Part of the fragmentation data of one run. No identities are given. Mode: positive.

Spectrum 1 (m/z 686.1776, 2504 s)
149.0443 ... 23
221.0831 ... 17
223.0632 ... 17
225.0421 ... 22
239.0936 ... 11
281.0505 ... 18
285.0087 ... 36
299.0606 ... 29
341.0157 ... 26
343.0150 ... 24
355.0685 ... 100
356.0699 ... 11
357.0671 ... 22
359.0271 ... 39
360.0275 ... 21
361.0245 ... 48
429.0886 ... 14
431.0851 ... 15

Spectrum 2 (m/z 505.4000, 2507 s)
195.1284 ... 8
281.1023 ... 10
282.0544 ... 8
283.1147 ... 24
291.2987 ... 10
343.1833 ... 6
415.2231 ... 10
433.4698 ... 8
445.4319 ... 12
448.4735 ... 6
459.2401 ... 15
460.3940 ... 100
461.3199 ... 10
469.4052 ... 7
486.5152 ... 8
487.5142 ... 55
488.4098 ... 32
497.0149 ... 7

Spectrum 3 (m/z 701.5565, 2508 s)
184.0329 ... 100
642.4782 ... 11
683.6200 ... 13

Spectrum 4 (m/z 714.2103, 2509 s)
155.0355 ... 17
211.0070 ... 26
265.2009 ... 38
285.2139 ... 12
303.3391 ... 21
355.0062 ... 42
371.1252 ... 69
375.2487 ... 43
376.1750 ... 18
393.2345 ... 57
394.3399 ... 12
401.2202 ... 12
419.2797 ... 12
449.3428 ... 23
577.5699 ... 100
578.6265 ... 39
669.3745 ... 21
696.5601 ... 14

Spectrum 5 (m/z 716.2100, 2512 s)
184.0196 ... 100
355.1184 ... 28
357.0450 ... 34
371.1454 ... 35
372.1672 ... 16
373.1661 ... 30
447.1598 ... 21
575.7588 ... 13
579.5376 ... 14
580.7986 ... 12
609.3218 ... 30
618.5791 ... 16
627.6684 ... 13
657.3765 ... 98
658.7983 ... 20
669.5095 ... 14
698.5331 ... 54
699.4871 ... 39

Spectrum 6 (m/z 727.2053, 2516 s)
183.9798 ... 6
423.2043 ... 4
543.4855 ... 21
544.4398 ... 9
607.6289 ... 14
615.3970 ... 4
626.5106 ... 4
628.7559 ... 4
629.6183 ... 54
666.5280 ... 7
667.4850 ... 100
668.4656 ... 81
669.5822 ... 8
681.6042 ... 4
682.4490 ... 22
708.8409 ... 4
709.6370 ... 11
711.4058 ... 3

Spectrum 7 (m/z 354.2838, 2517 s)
103.0668 ... 100
175.0679 ... 73
267.0023 ... 6
309.2834 ... 3
336.2562 ... 10
337.3094 ... 37

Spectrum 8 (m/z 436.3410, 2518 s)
98.9839 ... 39
100.1119 ... 100
115.0764 ... 4
149.0230 ... 22
167.0004 ... 5
191.8427 ... 3
210.9492 ... 5
306.2279 ... 4
314.3736 ... 3
362.4469 ... 3
428.7049 ... 4
433.7504 ... 3

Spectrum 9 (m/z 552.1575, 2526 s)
237.0109 ... 100
371.0912 ... 2
503.0749 ... 25
507.3847 ... 6
533.3751 ... 4
534.4066 ... 9
535.1390 ... 25

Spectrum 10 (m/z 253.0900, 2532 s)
123.0259 ... 5
137.0575 ... 5
151.0818 ... 4
169.0540 ... 12
175.1805 ... 5
177.0724 ... 7
179.2117 ... 4
181.1903 ... 3
191.1870 ... 4
193.0812 ... 15
194.9819 ... 80
197.1515 ... 9
207.1623 ... 18
208.0268 ... 4
211.0999 ... 75
217.2177 ... 25
225.1850 ... 4
235.1404 ... 100

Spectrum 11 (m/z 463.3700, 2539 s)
99.0936 ... 27
141.0650 ... 38
142.0732 ... 31
155.1408 ... 26
156.1577 ... 27
289.0197 ... 24
290.1025 ... 48
291.1019 ... 54
303.0596 ... 15
304.1617 ... 37
305.1713 ... 46
308.1603 ... 16
309.1871 ... 21
322.2824 ... 11
323.2034 ... 15
351.1215 ... 26
445.5422 ... 41
446.1782 ... 100

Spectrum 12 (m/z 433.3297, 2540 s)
83.0952 ... 3
85.0755 ... 29
127.0293 ... 61
141.0771 ... 76
148.9875 ... 19
167.0689 ... 3
208.9607 ... 4
210.9809 ... 5
275.1017 ... 100
289.1376 ... 100
293.1276 ... 32
307.2017 ... 23
318.9546 ... 4
320.9017 ... 49
322.8489 ... 34
323.8985 ... 4
415.3553 ... 13
416.3038 ... 5

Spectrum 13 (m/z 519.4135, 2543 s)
236.9790 ... 14
281.0583 ... 27
314.2572 ... 16
392.3728 ... 15
393.2297 ... 10
415.1270 ... 14
421.4687 ... 12
431.4044 ... 15
445.3716 ... 13
447.3877 ... 10
459.4009 ... 47
461.3969 ... 24
467.3514 ... 12
473.3472 ... 25
474.3683 ... 89
475.4471 ... 20
501.5147 ... 100
502.4111 ... 18

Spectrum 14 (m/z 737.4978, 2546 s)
112.0399 ... 3
118.0495 ... 24
125.1164 ... 3
137.9458 ... 3
184.0724 ... 100
185.0760 ... 23
186.0768 ... 18
186.9882 ... 4
211.8659 ... 3
229.8902 ... 3
233.8044 ... 3
258.1118 ... 3
327.3479 ... 3
354.8444 ... 3
441.1777 ... 3
500.1137 ... 3
596.4622 ... 4
627.6556 ... 3

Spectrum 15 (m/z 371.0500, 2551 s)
116.9677 ... 15
159.0144 ... 3
192.8967 ... 2
195.0352 ... 100
268.9491 ... 8
285.0090 ... 3
310.9958 ... 10
329.0065 ... 11
353.0425 ... 4
355.0690 ... 3
371.0534 ... 6

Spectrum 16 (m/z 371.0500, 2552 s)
129.0233 ... 8
147.0016 ... 6
194.9815 ... 15
237.0812 ... 2
241.0883 ... 8
253.0514 ... 2
259.1356 ... 20
283.0562 ... 3
287.1051 ... 2
295.0244 ... 8
311.1171 ... 6
326.2229 ... 2
329.0166 ... 65
352.1690 ... 2
353.0837 ... 16
355.1041 ... 100

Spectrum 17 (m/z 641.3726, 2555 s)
195.0180 ... 100
283.2139 ... 16
456.3972 ... 15
469.3514 ... 12
483.3879 ... 10
517.4552 ... 35
518.4412 ... 9
560.4753 ... 15
565.4369 ... 10
567.2820 ... 8
578.5098 ... 9
581.3630 ... 20
583.1426 ... 11
595.4427 ... 11
596.4904 ... 9
622.5526 ... 13
623.5820 ... 42
624.5586 ... 36

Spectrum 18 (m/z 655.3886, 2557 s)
149.1771 ... 19
195.0343 ... 100
295.1038 ... 14
311.1931 ... 17
339.7173 ... 22
355.1056 ... 14
371.3304 ... 37
469.3813 ... 26
470.4322 ... 18
535.5046 ... 23
592.4709 ... 49
595.5300 ... 39
597.3802 ... 32
599.3416 ... 60
610.6771 ... 30
637.5088 ... 56
638.3347 ... 83
639.0976 ... 15

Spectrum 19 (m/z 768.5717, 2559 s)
95.0852 ... 4
109.1008 ... 4
123.1164 ... 2
184.0724 ... 8
198.9734 ... 77
199.9763 ... 4
216.9838 ... 7
239.2357 ... 9
301.2103 ... 3
313.2726 ... 15
437.2022 ... 2
489.2565 ... 5
490.2609 ... 4
511.2378 ... 5
512.2424 ... 5
551.5009 ... 100
694.4471 ... 3
750.4700 ... 2

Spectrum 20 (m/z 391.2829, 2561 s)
113.1051 ... 31
148.9740 ... 94
166.9833 ... 23
260.9845 ... 23
279.0841 ... 100
279.7133 ... 5
373.2981 ... 7

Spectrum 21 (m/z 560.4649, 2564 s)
155.0907 ... 4
307.2487 ... 8
361.2654 ... 4
421.3095 ... 4
461.3919 ... 100
479.4013 ... 6
481.1738 ... 7
486.3642 ... 4
497.3867 ... 11
500.3627 ... 7
502.5227 ... 12
504.3412 ... 10
515.4523 ... 14
524.3955 ... 7
530.5611 ... 4
532.6560 ... 6
542.3843 ... 33
543.4189 ... 9

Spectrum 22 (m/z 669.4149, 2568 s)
369.1304 ... 14
431.0572 ... 18
432.1081 ... 20
484.4853 ... 28
504.1942 ... 11
544.5927 ... 22
545.6205 ... 29
563.6213 ... 47
564.2559 ... 52
571.6063 ... 41
588.5441 ... 15
606.5443 ... 17
611.5293 ... 69
612.7359 ... 12
613.3632 ... 100
624.4827 ... 55
634.5679 ... 11
651.4777 ... 47

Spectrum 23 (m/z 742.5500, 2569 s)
184.0424 ... 24
379.2202 ... 5
557.4655 ... 7
563.4484 ... 9
599.5581 ... 5
601.5851 ... 48
602.8387 ... 5
611.4628 ... 6
644.7077 ... 7
660.0371 ... 5
666.5747 ... 5
679.4932 ... 7
683.4353 ... 100
684.5765 ... 6
696.4343 ... 8
697.5023 ... 37
724.4733 ... 19
725.6615 ... 11

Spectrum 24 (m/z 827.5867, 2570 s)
102.0546 ... 100
104.1063 ... 4
146.9812 ... 16
184.0726 ... 30
198.9739 ... 11
243.9948 ... 21
279.2669 ... 11
305.9796 ... 16
306.9796 ... 7
622.4942 ... 6
633.3471 ... 6
643.4646 ... 8
644.4675 ... 33
767.4776 ... 33
768.4692 ... 6
769.4828 ... 12
794.4685 ... 12
795.4619 ... 6

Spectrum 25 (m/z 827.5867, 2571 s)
305.9954 ... 3
324.2945 ... 29
361.2299 ... 15
441.2866 ... 3
496.2986 ... 6
541.3734 ... 2
542.2748 ... 27
583.5631 ... 100
633.4824 ... 10
642.6907 ... 6
644.5721 ... 3
740.5394 ... 3
767.4926 ... 22
768.5183 ... 31
769.5100 ... 8
779.5281 ... 3
782.4551 ... 26
809.5278 ... 14

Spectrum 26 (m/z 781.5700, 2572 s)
183.9822 ... 71
185.0532 ... 9
525.2921 ... 10
542.6716 ... 8
551.5823 ... 11
552.8691 ... 8
595.4619 ... 8
627.5347 ... 10
640.7053 ... 11
653.8339 ... 9
705.5920 ... 7
707.5345 ... 9
721.3704 ... 21
722.5276 ... 18
723.6050 ... 48
737.0365 ... 7
763.4393 ... 100
764.2555 ... 20

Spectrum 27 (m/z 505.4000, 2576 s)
195.0108 ... 12
280.9859 ... 84
281.9487 ... 17
283.0768 ... 100
283.9021 ... 11
291.1745 ... 11
343.0453 ... 20
347.3712 ... 11
351.2704 ... 11
375.2768 ... 14
417.1006 ... 46
446.8527 ... 11
459.5389 ... 14
460.2922 ... 78
461.1717 ... 10
487.4365 ... 95
488.3249 ... 20
496.8511 ... 10

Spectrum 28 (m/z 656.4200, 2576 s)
444.1783 ... 4
499.2377 ... 32
500.2412 ... 100
555.3005 ... 13
556.3030 ... 78
612.3652 ... 19

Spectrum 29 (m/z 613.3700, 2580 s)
444.1784 ... 8
445.1821 ... 10
499.2380 ... 5
500.2417 ... 47
501.2448 ... 100
556.3027 ... 6
557.3072 ... 24

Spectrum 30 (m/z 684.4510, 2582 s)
118.0495 ... 12
149.0443 ... 26
184.0725 ... 9
221.0833 ... 25
225.0417 ... 22
239.0931 ... 13
250.2515 ... 18
281.0499 ... 12
285.0083 ... 16
299.0597 ... 12
341.0166 ... 51
355.0688 ... 42
359.0274 ... 84
400.9809 ... 8
429.0864 ... 23
499.2372 ... 100
555.3004 ... 66
611.3642 ... 19

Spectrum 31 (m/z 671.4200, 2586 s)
353.2131 ... 7
385.2429 ... 16
420.4462 ... 8
434.1858 ... 11
541.5601 ... 11
566.3197 ... 8
573.5763 ... 58
590.3607 ... 9
611.6306 ... 34
612.4402 ... 100
613.6248 ... 47
625.9409 ... 9
626.5703 ... 30
635.6942 ... 8
639.3398 ... 9
652.6669 ... 11
653.4870 ... 56
654.4019 ... 21

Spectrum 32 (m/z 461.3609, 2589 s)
83.1167 ... 2
85.0926 ... 21
99.0534 ... 24
113.0834 ... 6
141.0421 ... 50
148.9330 ... 7
155.0573 ... 48
287.6990 ... 2
289.0733 ... 100
301.8272 ... 2
303.0965 ... 82
307.1997 ... 26
321.1511 ... 17

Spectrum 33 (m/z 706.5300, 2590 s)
184.0726 ... 100
185.0763 ... 22
186.0770 ... 10
706.5258 ... 3

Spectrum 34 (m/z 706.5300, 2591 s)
184.0171 ... 100
184.9985 ... 27
186.0058 ... 13
688.5586 ... 3

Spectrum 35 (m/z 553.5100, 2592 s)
123.0365 ... 9
124.0932 ... 6
125.1092 ... 6
137.0174 ... 8
138.1040 ... 6
139.1552 ... 3
151.0181 ... 5
152.1082 ... 3
165.1987 ... 4
166.1227 ... 3
221.1768 ... 11
222.2439 ... 9
239.1364 ... 100
240.1544 ... 99
241.1540 ... 15
297.2775 ... 3
313.0445 ... 2
535.5341 ... 5

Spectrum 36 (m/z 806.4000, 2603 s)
183.9855 ... 100
184.9993 ... 14
186.0072 ... 3
194.9328 ... 23
195.9870 ... 5
221.9348 ... 8
422.2301 ... 2
603.6506 ... 2
620.5609 ... 2
621.6465 ... 14
701.5850 ... 6
704.5416 ... 7
705.5668 ... 5
719.5355 ... 3
743.2703 ... 2
746.5464 ... 3
787.6426 ... 4
788.5989 ... 14

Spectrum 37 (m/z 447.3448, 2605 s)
85.0803 ... 16
99.1129 ... 14
141.0705 ... 65
148.9743 ... 9
289.0451 ... 100
307.1274 ... 29
431.0848 ... 4

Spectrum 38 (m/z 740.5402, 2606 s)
392.1824 ... 4
401.4679 ... 3
485.5635 ... 5
523.6104 ... 5
567.6232 ... 5
599.5557 ... 8
600.7864 ... 5
617.6107 ... 5
639.4341 ... 20
643.2795 ... 4
647.5358 ... 23
677.2528 ... 6
680.6969 ... 6
681.5945 ... 9
695.4838 ... 100
696.7238 ... 4
722.5725 ... 19
723.5305 ... 6

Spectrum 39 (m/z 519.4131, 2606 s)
123.0667 ... 8
193.1048 ... 14
281.0261 ... 15
281.8058 ... 9
391.3866 ... 9
393.3000 ... 9
417.1658 ... 11
437.5157 ... 8
445.2737 ... 10
459.4543 ... 14
461.4173 ... 12
473.4668 ... 26
474.3612 ... 100
483.4258 ... 12
487.4313 ... 10
500.8483 ... 36
501.5627 ... 83
503.3008 ... 16

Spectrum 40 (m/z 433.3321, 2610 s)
98.9839 ... 100
149.0227 ... 39
208.9522 ... 11
210.9490 ... 14
238.9999 ... 2
320.9194 ... 2

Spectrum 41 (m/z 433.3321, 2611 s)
99.0688 ... 18
127.0832 ... 58
141.0802 ... 63
148.9710 ... 21
208.9450 ... 3
275.0749 ... 100
289.0604 ... 81
293.1566 ... 29
307.1766 ... 31
318.9883 ... 8
320.9502 ... 41
321.9975 ... 6
322.9166 ... 38
323.9265 ... 3
345.0227 ... 4
370.3879 ... 4
415.3430 ... 17
416.3457 ... 7

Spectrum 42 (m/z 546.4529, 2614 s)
323.3105 ... 4
361.3179 ... 4
389.1291 ... 3
407.3516 ... 3
419.3642 ... 3
427.1423 ... 3
447.3337 ... 100
458.4750 ... 3
464.6894 ... 4
465.3504 ... 9
473.4474 ... 3
474.4577 ... 3
483.3037 ... 10
486.4336 ... 4
501.2954 ... 13
528.3528 ... 32
529.4233 ... 52
530.3550 ... 3

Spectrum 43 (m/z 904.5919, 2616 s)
599.6819 ... 100
647.4098 ... 21
648.2435 ... 28
660.6309 ... 34
719.6118 ... 29
726.6066 ... 30
767.7017 ... 18
768.4708 ... 60
783.5575 ... 22
793.5792 ... 56
812.4366 ... 23
817.3540 ... 50
819.6901 ... 20
846.8539 ... 41
872.7587 ... 20
875.1388 ... 19
886.7906 ... 58
887.7795 ... 46

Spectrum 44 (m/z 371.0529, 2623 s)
128.9414 ... 8
147.0138 ... 7
161.0297 ... 3
194.9744 ... 24
237.0745 ... 2
241.0744 ... 9
259.2078 ... 23
269.0088 ... 3
283.0219 ... 2
294.9742 ... 10
310.9477 ... 8
325.3317 ... 3
326.2310 ... 2
328.9474 ... 93
353.1189 ... 23
355.0498 ... 100

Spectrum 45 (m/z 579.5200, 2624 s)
135.0578 ... 15
137.1504 ... 12
149.0674 ... 11
151.0722 ... 9
239.2286 ... 45
240.1953 ... 50
241.2512 ... 19
247.3025 ... 11
248.2476 ... 24
249.2888 ... 11
265.2420 ... 83
266.2462 ... 100
267.2530 ... 64
322.3723 ... 30
323.2816 ... 17
504.5342 ... 9
505.5308 ... 23
561.5319 ... 15

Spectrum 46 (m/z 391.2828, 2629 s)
71.0937 ... 9
113.0586 ... 24
148.9258 ... 87
166.9502 ... 20
260.9966 ... 23
279.0876 ... 100
373.3485 ... 6

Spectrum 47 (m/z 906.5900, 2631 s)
281.1945 ... 15
341.0622 ... 59
342.0224 ... 18
355.1250 ... 51
429.0954 ... 100
430.0771 ... 23
591.5870 ... 18
601.6877 ... 39
646.7585 ... 16
647.6311 ... 18
721.6418 ... 25
806.6863 ... 14
807.6829 ... 13
843.7219 ... 20
848.8186 ... 26
874.6124 ... 13
888.7129 ... 27
889.7368 ... 56

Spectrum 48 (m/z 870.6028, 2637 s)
184.0398 ... 11
341.3419 ... 4
361.2971 ... 2
564.3223 ... 2
577.5546 ... 100
607.6630 ... 2
652.5496 ... 4
653.6003 ... 30
667.6646 ... 2
685.6080 ... 26
740.4053 ... 3
771.5677 ... 3
810.5708 ... 20
811.4617 ... 3
812.6903 ... 16
826.6656 ... 3
852.6572 ... 17
853.6353 ... 2

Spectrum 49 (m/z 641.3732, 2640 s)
194.9575 ... 100
355.3072 ... 5
520.2201 ... 9
543.3861 ... 6
560.4276 ... 8
565.4011 ... 6
568.0565 ... 6
577.9548 ... 9
578.5924 ... 17
581.4884 ... 9
583.5066 ... 11
584.4980 ... 6
595.6824 ... 8
596.4806 ... 10
605.5953 ... 6
622.7161 ... 10
623.5107 ... 31
624.4815 ... 21

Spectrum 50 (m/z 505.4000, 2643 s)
196.0958 ... 8
207.1815 ... 12
281.1288 ... 13
283.0328 ... 21
416.3344 ... 8
417.2418 ... 15
442.3925 ... 16
445.4795 ... 20
447.2483 ... 10
459.3772 ... 17
460.3879 ... 86
469.4897 ... 25
470.5066 ... 10
486.4517 ... 13
487.4856 ... 100
488.5786 ... 47
489.4633 ... 8
496.8540 ... 13

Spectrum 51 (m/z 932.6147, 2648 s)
286.9890 ... 100
287.9922 ... 16
305.0000 ... 3

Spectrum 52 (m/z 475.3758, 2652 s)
85.1113 ... 26
113.0711 ... 21
141.0247 ... 53
149.0007 ... 11
155.0470 ... 55
167.0670 ... 14
169.1310 ... 27
289.0583 ... 74
303.0983 ... 64
307.1323 ... 100
317.1402 ... 43
321.1441 ... 84
335.2989 ... 49
339.3485 ... 89
412.3318 ... 10
419.3427 ... 43
457.4305 ... 28
475.3693 ... 13

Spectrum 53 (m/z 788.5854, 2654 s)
183.9687 ... 16
458.1975 ... 2
603.5205 ... 100
604.5586 ... 3
615.6240 ... 2
616.5974 ... 22
617.5558 ... 4
634.6306 ... 4
647.5127 ... 21
729.5579 ... 2
730.5653 ... 15
732.5251 ... 6
770.5309 ... 8

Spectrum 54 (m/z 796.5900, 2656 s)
577.6038 ... 16
578.6295 ... 33
579.5758 ... 100
580.2859 ... 4

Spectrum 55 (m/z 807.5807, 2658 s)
184.0333 ... 100
184.9849 ... 27
186.0816 ... 9
207.0822 ... 11
231.0425 ... 55
524.2688 ... 14
525.2861 ... 78
577.6587 ... 83
604.7369 ... 16
622.7191 ... 31
653.5801 ... 18
702.6683 ... 16
747.6708 ... 22
749.6012 ... 9
788.6084 ... 11
789.5568 ... 64
790.4742 ... 10
807.5793 ... 15

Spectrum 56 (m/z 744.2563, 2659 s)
184.0540 ... 4
223.1037 ... 2
267.0681 ... 3
281.1084 ... 8
297.1324 ... 5
341.0222 ... 4
355.0796 ... 26
371.1258 ... 21
429.1083 ... 100
429.9144 ... 3
445.1638 ... 36
519.1622 ... 4
651.1271 ... 5
667.1294 ... 35
681.2739 ... 28
684.6382 ... 8
685.5452 ... 3
726.6248 ... 3

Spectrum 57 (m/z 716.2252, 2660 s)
184.0464 ... 7
206.9299 ... 2
223.0227 ... 3
280.9677 ... 8
297.0548 ... 8
340.9645 ... 3
355.0214 ... 25
371.0254 ... 28
429.0589 ... 100
445.0966 ... 49
519.1929 ... 5
651.1937 ... 9
665.5768 ... 3
667.0892 ... 86
681.1803 ... 52
698.5336 ... 3

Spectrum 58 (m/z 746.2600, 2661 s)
184.0414 ... 32
355.0990 ... 10
356.1440 ... 12
357.0380 ... 18
371.1215 ... 11
372.1038 ... 11
373.1741 ... 10
429.1430 ... 45
430.0941 ... 36
431.1158 ... 100
445.2328 ... 17
447.1658 ... 37
521.1249 ... 11
575.5391 ... 26
668.3107 ... 12
669.2400 ... 40
683.2500 ... 56
728.6188 ... 16

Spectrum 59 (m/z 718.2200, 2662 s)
184.1287 ... 13
297.0805 ... 8
355.0926 ... 12
357.1236 ... 16
371.0715 ... 13
372.0630 ... 9
373.1478 ... 24
429.1360 ... 50
430.2197 ... 28
431.1069 ... 100
445.1354 ... 17
446.1603 ... 16
447.1673 ... 42
653.1763 ... 19
668.6317 ... 31
669.2527 ... 89
683.1490 ... 78
700.6002 ... 8

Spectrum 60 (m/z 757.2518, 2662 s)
126.9797 ... 2
131.1355 ... 2
146.9812 ... 7
184.0724 ... 100
185.0762 ... 22
186.0766 ... 13
199.0054 ... 2
205.0059 ... 3
208.8232 ... 3
212.8703 ... 2
281.2766 ... 3
294.7061 ... 3
297.3685 ... 2
300.9381 ... 3
374.7458 ... 3
511.7783 ... 3
647.7458 ... 2

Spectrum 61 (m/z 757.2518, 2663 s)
184.0621 ... 100
185.0749 ... 27
186.1169 ... 15
538.5566 ... 6
573.6407 ... 13
574.6511 ... 4
616.6664 ... 7
658.7886 ... 5
659.6063 ... 5
683.5513 ... 5
697.6909 ... 58
698.5637 ... 46
699.6178 ... 5
711.6969 ... 6
712.5653 ... 9
738.5801 ... 6
739.6251 ... 24
740.5585 ... 4

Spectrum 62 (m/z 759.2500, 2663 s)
184.0431 ... 100
185.0313 ... 11
221.1913 ... 3
281.0450 ... 32
282.1105 ... 24
342.0319 ... 3
356.1493 ... 3
429.0911 ... 13
430.1244 ... 11
497.0908 ... 4
503.0567 ... 12
504.0830 ... 29
564.5913 ... 3
584.5449 ... 3
699.6423 ... 10
700.5415 ... 4
740.6968 ... 6
741.6184 ... 7

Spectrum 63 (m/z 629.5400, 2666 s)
203.0878 ... 3
204.0874 ... 3
269.1852 ... 6
270.1376 ... 6
271.2755 ... 3
341.2997 ... 49
342.2754 ... 100
343.2758 ... 67
344.2884 ... 4
611.4629 ... 4
612.4525 ... 3

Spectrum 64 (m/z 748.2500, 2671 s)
183.9812 ... 93
357.1213 ... 27
373.0515 ... 24
429.1230 ... 16
430.1224 ... 28
431.0503 ... 100
432.0991 ... 40
433.0751 ... 74
447.1071 ... 29
448.1487 ... 27
449.0990 ... 27
496.3414 ... 22
649.5475 ... 19
670.5161 ... 20
671.3253 ... 47
685.1384 ... 86
729.6310 ... 33
730.5880 ... 48

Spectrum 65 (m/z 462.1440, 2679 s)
96.1245 ... 6
149.0443 ... 25
167.0542 ... 8
177.1152 ... 6
207.0156 ... 6
224.0637 ... 9
316.7815 ... 7
319.3371 ... 7
341.0183 ... 16
342.0165 ... 60
359.0272 ... 29
360.0265 ... 100
443.9173 ... 6

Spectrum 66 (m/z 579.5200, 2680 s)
134.9872 ... 10
136.0907 ... 7
150.0795 ... 7
239.2479 ... 34
240.2228 ... 41
241.2005 ... 15
247.2260 ... 11
248.1401 ... 14
265.2005 ... 62
266.2036 ... 100
267.1877 ... 43
321.2089 ... 7
322.2639 ... 10
323.3502 ... 11
504.5820 ... 9
505.5357 ... 19
523.6143 ... 7
561.6056 ... 9

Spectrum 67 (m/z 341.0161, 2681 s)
81.0454 ... 4
97.0909 ... 9
109.0581 ... 5
125.1279 ... 4
197.1054 ... 3
248.2990 ... 4
249.1848 ... 3
253.1252 ... 4
267.2267 ... 13
281.2164 ... 11
285.2216 ... 24
295.2461 ... 11
299.2481 ... 4
322.2502 ... 12
323.2636 ... 18
324.0970 ... 3
324.9660 ... 100
325.9407 ... 20

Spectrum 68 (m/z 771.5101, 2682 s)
194.9168 ... 81
441.3093 ... 3
515.3033 ... 4
577.5393 ... 78
599.5326 ... 100
600.1360 ... 4
617.5708 ... 10
753.6772 ... 3

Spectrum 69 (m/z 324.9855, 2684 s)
123.0622 ... 7
139.1117 ... 5
157.0720 ... 5
163.0930 ... 6
205.1592 ... 6
211.0536 ... 13
224.1298 ... 4
237.1752 ... 8
265.1354 ... 18
268.0898 ... 5
279.2568 ... 7
280.1841 ... 16
283.1264 ... 4
289.2434 ... 7
293.1801 ... 7
306.3075 ... 22
307.2023 ... 100
308.1935 ... 15

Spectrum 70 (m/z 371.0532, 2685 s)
129.0281 ... 5
146.9800 ... 4
194.9915 ... 15
241.2431 ... 5
259.0972 ... 19
283.0453 ... 3
294.9825 ... 8
311.0551 ... 7
325.1930 ... 2
329.0012 ... 62
352.4166 ... 3
353.1092 ... 12
354.1813 ... 2
355.0602 ... 100

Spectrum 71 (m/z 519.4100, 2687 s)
195.1376 ... 7
281.0102 ... 18
313.2387 ... 10
325.3345 ... 6
384.2599 ... 7
420.4036 ... 8
445.3663 ... 10
456.3043 ... 18
457.5444 ... 9
459.4115 ... 17
461.3900 ... 17
473.4168 ... 7
474.4166 ... 69
475.3767 ... 6
483.5336 ... 9
501.3969 ... 100
502.7866 ... 66
503.8219 ... 8

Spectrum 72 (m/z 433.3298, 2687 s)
98.9840 ... 100
149.0227 ... 25
149.0444 ... 25
150.0434 ... 6
151.0411 ... 25
167.0549 ... 6
169.0514 ... 6
208.9524 ... 4
210.9493 ... 4
227.0381 ... 4
326.9829 ... 4
328.9802 ... 10
343.0146 ... 12
344.0150 ... 5
345.0139 ... 22
361.0247 ... 19
362.0248 ... 12
363.0229 ... 41

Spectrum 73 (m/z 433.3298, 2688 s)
99.1303 ... 8
127.0399 ... 41
141.0565 ... 44
148.9770 ... 14
208.9494 ... 5
210.9455 ... 5
275.0794 ... 61
289.0860 ... 68
293.1373 ... 18
307.1305 ... 20
318.9788 ... 5
320.9338 ... 32
322.9152 ... 25
342.9868 ... 45
344.0150 ... 32
344.9973 ... 100
345.9117 ... 8
415.3892 ... 6

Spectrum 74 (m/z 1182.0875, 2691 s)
573.1713 ... 28
601.1202 ... 61
618.9363 ... 3
673.0702 ... 25
701.0629 ... 77
710.2986 ... 2
719.2561 ... 5
938.9563 ... 2
1065.7765 ... 3
1163.4912 ... 11
1165.0687 ... 100
1165.8140 ... 4

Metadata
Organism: Mus musculus
Mass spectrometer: LTQ Orbitrap Velos
Preparation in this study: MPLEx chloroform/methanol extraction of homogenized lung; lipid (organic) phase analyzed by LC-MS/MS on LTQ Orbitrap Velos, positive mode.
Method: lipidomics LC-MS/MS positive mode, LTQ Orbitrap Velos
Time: 4 days
Treatment: mock infection (PBS)
Material: lung
Title: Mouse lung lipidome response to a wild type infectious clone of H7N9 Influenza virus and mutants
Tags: omics, lipidomics, H7N9
